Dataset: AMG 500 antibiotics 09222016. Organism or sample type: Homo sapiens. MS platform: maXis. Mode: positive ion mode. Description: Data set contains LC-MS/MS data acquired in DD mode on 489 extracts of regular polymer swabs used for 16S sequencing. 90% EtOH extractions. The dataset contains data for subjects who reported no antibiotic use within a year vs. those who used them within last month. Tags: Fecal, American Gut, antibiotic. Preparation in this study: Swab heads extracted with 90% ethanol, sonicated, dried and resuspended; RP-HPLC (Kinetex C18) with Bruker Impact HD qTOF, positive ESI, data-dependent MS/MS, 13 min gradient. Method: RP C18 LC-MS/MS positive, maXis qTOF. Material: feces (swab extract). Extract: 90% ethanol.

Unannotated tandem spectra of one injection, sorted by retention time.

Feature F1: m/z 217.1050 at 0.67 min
#1 84.044  0.12
#2 85.055  0.10
#3 96.962  0.14
#4 132.066  0.14
#5 137.104  0.08
#6 144.079  0.13
#7 170.920  0.19
#8 172.039  0.10
#9 215.036  0.05
#10 217.103  1.00

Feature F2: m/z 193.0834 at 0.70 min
#1 128.063  0.19
#2 139.071  0.15
#3 146.026  0.23
#4 149.079  0.17
#5 163.930  0.25
#6 168.947  0.19
#7 181.074  0.14
#8 193.082  1.00

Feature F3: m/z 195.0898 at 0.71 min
#1 89.059  0.22
#2 98.091  0.08
#3 124.084  0.07
#4 133.082  0.08
#5 135.043  0.20
#6 136.964  0.09
#7 138.067  0.22
#8 152.068  0.09
#9 163.063  0.07
#10 168.072  0.13
#11 195.089  1.00

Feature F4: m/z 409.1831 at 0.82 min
#1 123.091  0.03
#2 133.087  0.06
#3 160.990  0.03
#4 182.083  0.04
#5 185.993  0.03
#6 208.103  0.04
#7 225.060  0.04
#8 226.137  0.03
#9 237.112  0.03
#10 244.115  0.03
#11 251.084  0.03
#12 349.193  0.10
#13 363.159  0.03
#14 391.189  0.03
#15 406.707  0.05
#16 407.189  0.62
#17 407.350  0.03
#18 409.183  1.00

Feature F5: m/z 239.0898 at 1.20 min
#1 89.058  0.09
#2 123.083  0.10
#3 133.088  0.08
#4 151.097  0.08
#5 161.020  0.11
#6 166.092  0.09
#7 193.125  0.06
#8 193.930  0.06
#9 194.130  0.11
#10 196.913  0.05
#11 204.937  0.07
#12 207.094  0.14
#13 211.147  0.06
#14 213.921  0.08
#15 220.100  0.17
#16 221.078  0.09
#17 228.974  0.08
#18 239.090  1.00

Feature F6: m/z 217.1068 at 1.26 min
#1 83.050  0.15
#2 131.952  0.10
#3 135.059  0.09
#4 146.043  0.11
#5 147.943  0.06
#6 155.070  0.15
#7 173.080  0.11
#8 178.999  0.09
#9 192.999  0.09
#10 217.103  1.00

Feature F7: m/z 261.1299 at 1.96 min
#1 111.033  0.13
#2 124.086  0.08
#3 151.036  0.12
#4 151.983  0.08
#5 159.062  0.13
#6 165.049  0.13
#7 183.173  0.09
#8 184.080  0.10
#9 185.072  0.11
#10 193.017  0.17
#11 214.108  0.10
#12 216.054  0.10
#13 218.083  0.12
#14 218.207  0.09
#15 229.142  0.11
#16 238.951  0.14
#17 259.121  0.13
#18 261.129  1.00

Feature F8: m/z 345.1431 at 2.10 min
#1 115.045  0.15
#2 148.041  0.13
#3 157.079  0.12
#4 168.081  0.14
#5 176.009  0.14
#6 193.992  0.13
#7 197.128  0.14
#8 198.195  0.11
#9 207.152  0.16
#10 213.796  0.12
#11 218.076  0.21
#12 270.186  0.12
#13 303.116  0.13
#14 327.160  0.16
#15 327.208  0.16
#16 343.112  0.11
#17 343.218  0.11
#18 345.145  1.00

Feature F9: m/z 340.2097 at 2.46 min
#1 80.057  0.20
#2 87.042  0.14
#3 89.060  1.00
#4 90.065  0.07
#5 102.066  0.14
#6 107.069  0.13
#7 124.080  0.20
#8 131.068  0.08
#9 133.085  0.65
#10 168.106  0.07
#11 177.114  0.16
#12 178.086  0.06
#13 221.136  0.07
#14 228.108  0.07
#15 230.093  0.06
#16 285.154  0.07
#17 338.170  0.14
#18 338.263  0.08

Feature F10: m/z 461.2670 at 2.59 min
#1 84.082  0.06
#2 87.044  0.08
#3 89.059  1.00
#4 124.081  0.11
#5 133.086  0.66
#6 134.091  0.07
#7 144.077  0.24
#8 146.095  0.06
#9 166.089  0.19
#10 177.111  0.28
#11 188.104  0.06
#12 225.091  0.05
#13 283.177  0.06
#14 331.175  0.07
#15 442.303  0.05
#16 459.163  0.06
#17 459.225  0.11
#18 459.290  0.24

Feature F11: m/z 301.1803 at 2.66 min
#1 105.067  0.25
#2 119.085  0.30
#3 121.066  0.81
#4 131.085  0.28
#5 135.081  0.40
#6 147.080  0.91
#7 148.077  0.41
#8 149.094  0.28
#9 169.102  0.35
#10 171.083  0.35
#11 173.094  0.42
#12 187.111  0.52
#13 239.143  0.27
#14 239.179  0.31
#15 265.158  0.32
#16 283.170  1.00
#17 285.184  0.82
#18 301.184  0.62

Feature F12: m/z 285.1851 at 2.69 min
#1 83.046  0.16
#2 119.089  0.12
#3 120.084  0.10
#4 121.065  0.14
#5 129.069  0.11
#6 131.086  0.17
#7 147.079  0.15
#8 155.087  0.19
#9 159.119  0.10
#10 167.088  0.18
#11 183.115  0.19
#12 191.107  0.15
#13 197.127  0.11
#14 225.132  0.14
#15 229.120  0.16
#16 239.179  0.19
#17 283.171  0.15
#18 285.184  1.00

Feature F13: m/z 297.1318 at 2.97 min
#1 81.071  0.07
#2 97.099  0.08
#3 109.101  0.06
#4 115.051  0.05
#5 119.094  0.06
#6 153.129  0.08
#7 154.056  0.07
#8 171.008  0.10
#9 175.117  0.11
#10 202.075  0.06
#11 215.122  0.07
#12 216.127  0.07
#13 235.131  0.38
#14 236.133  0.09
#15 244.043  0.07
#16 260.064  0.06
#17 279.230  0.06
#18 295.151  1.00

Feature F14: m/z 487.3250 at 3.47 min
#1 81.069  0.10
#2 97.101  0.07
#3 119.086  0.10
#4 121.106  0.17
#5 133.102  0.07
#6 145.104  0.09
#7 151.113  0.13
#8 163.110  0.08
#9 165.092  0.09
#10 185.128  0.08
#11 231.171  0.08
#12 245.154  0.13
#13 325.195  0.10
#14 340.140  0.09
#15 428.316  0.12
#16 444.133  0.07
#17 470.330  0.15
#18 487.323  1.00

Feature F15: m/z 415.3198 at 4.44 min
#1 81.070  0.08
#2 93.069  0.07
#3 95.083  0.08
#4 97.064  0.07
#5 107.087  0.05
#6 109.100  0.08
#7 119.086  0.07
#8 121.101  0.06
#9 133.104  0.06
#10 135.116  0.09
#11 145.102  0.05
#12 155.085  0.05
#13 175.109  0.06
#14 177.165  0.05
#15 279.228  0.08
#16 397.312  0.10
#17 413.317  0.05
#18 415.317  1.00

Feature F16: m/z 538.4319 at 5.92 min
#1 283.264  1.00
#2 284.268  0.20
#3 422.242  0.05
#4 509.289  0.08
#5 521.403  0.04

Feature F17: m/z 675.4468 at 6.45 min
#1 311.294  0.05
#2 536.502  0.04
#3 537.495  0.04
#4 557.376  0.05
#5 615.450  0.10
#6 673.453  0.89
#7 675.451  1.00

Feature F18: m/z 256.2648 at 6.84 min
#1 81.070  0.08
#2 109.066  0.08
#3 125.097  0.12
#4 130.072  0.05
#5 167.144  0.04
#6 239.053  0.05
#7 256.266  1.00

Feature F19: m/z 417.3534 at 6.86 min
#1 151.076  0.08
#2 273.221  0.10
#3 311.295  1.00
#4 312.298  0.12

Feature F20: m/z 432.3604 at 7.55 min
#1 98.984  1.00
#2 116.994  0.11
#3 151.076  0.04
#4 152.083  0.05
#5 164.084  0.06
#6 191.107  0.26
#7 432.361  0.09

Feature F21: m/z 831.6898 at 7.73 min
#1 283.264  1.00
#2 284.266  0.21
#3 311.294  0.98
#4 312.299  0.23

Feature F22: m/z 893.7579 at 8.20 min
#1 163.113  0.12
#2 165.092  0.41
#3 166.096  0.06
#4 177.092  0.05
#5 191.108  0.08
#6 219.140  0.05
#7 233.155  0.06
#8 283.265  0.29
#9 284.270  0.04
#10 311.295  0.27
#11 312.299  0.09
#12 429.373  1.00
#13 430.377  0.33
#14 431.379  0.04

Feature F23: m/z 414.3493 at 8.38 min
#1 95.083  0.04
#2 97.098  0.07
#3 123.081  0.10
#4 150.065  0.10
#5 151.075  0.54
#6 152.081  0.06
#7 165.093  0.03
#8 177.091  0.07
#9 191.106  0.18
#10 192.110  0.03
#11 205.125  0.04
#12 219.138  0.05
#13 394.407  0.08
#14 395.388  0.03
#15 411.359  0.03
#16 412.371  0.18
#17 412.413  0.26
#18 414.349  1.00

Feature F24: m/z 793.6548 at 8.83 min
#1 117.090  0.02
#2 189.091  0.01
#3 283.265  0.06
#4 284.268  0.04
#5 285.163  0.01
#6 285.271  0.03
#7 311.293  0.08
#8 312.298  0.06
#9 313.127  0.01
#10 313.301  0.02
#11 437.250  0.01
#12 509.385  0.01
#13 522.353  0.01
#14 606.428  0.01
#15 635.455  0.01
#16 791.534  0.02
#17 791.586  0.01
#18 793.653  1.00

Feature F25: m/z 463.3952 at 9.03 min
#1 77.008  0.09
#2 81.071  0.06
#3 83.084  0.06
#4 98.984  1.00
#5 100.085  0.07
#6 100.987  0.09
#7 109.122  0.07
#8 110.102  0.06
#9 113.136  0.06
#10 116.994  0.09
#11 137.095  0.05
#12 149.130  0.05
#13 185.136  0.08
#14 227.027  0.07
#15 312.307  0.07
#16 330.800  0.06
#17 431.401  0.06
#18 461.379  0.20

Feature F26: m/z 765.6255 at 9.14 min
#1 122.061  0.01
#2 148.114  0.01
#3 167.070  0.01
#4 184.074  0.01
#5 186.141  0.01
#6 203.177  0.01
#7 257.159  0.01
#8 283.263  0.01
#9 311.291  0.01
#10 312.298  0.01
#11 316.267  0.01
#12 372.268  0.01
#13 509.371  0.01
#14 625.420  0.01
#15 761.577  0.01
#16 762.592  0.01
#17 763.507  0.01
#18 765.624  1.00

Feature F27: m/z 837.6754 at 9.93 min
#1 206.087  0.01
#2 311.292  0.04
#3 312.299  0.04
#4 313.302  0.01
#5 553.399  0.01
#6 834.723  0.01
#7 835.099  0.01
#8 837.676  1.00

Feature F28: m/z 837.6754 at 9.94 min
#1 115.056  0.01
#2 311.290  0.05
#3 312.295  0.01
#4 313.297  0.01
#5 553.399  0.01
#6 833.722  0.01
#7 834.715  0.01
#8 835.881  0.01
#9 837.676  1.00

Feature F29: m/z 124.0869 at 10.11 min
#1 107.058  0.04
#2 124.086  1.00

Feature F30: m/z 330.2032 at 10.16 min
#1 124.087  1.00
#2 148.071  0.13
#3 148.088  0.16
#4 149.073  0.11
#5 165.113  0.42
#6 166.099  0.13
#7 189.116  0.19
#8 201.112  0.12
#9 207.120  0.87
#10 207.857  0.25
#11 208.129  0.45
#12 208.754  0.11
#13 213.117  0.13
#14 230.143  0.23
#15 240.236  0.13
#16 305.196  0.18
#17 308.901  0.12
#18 328.321  0.11
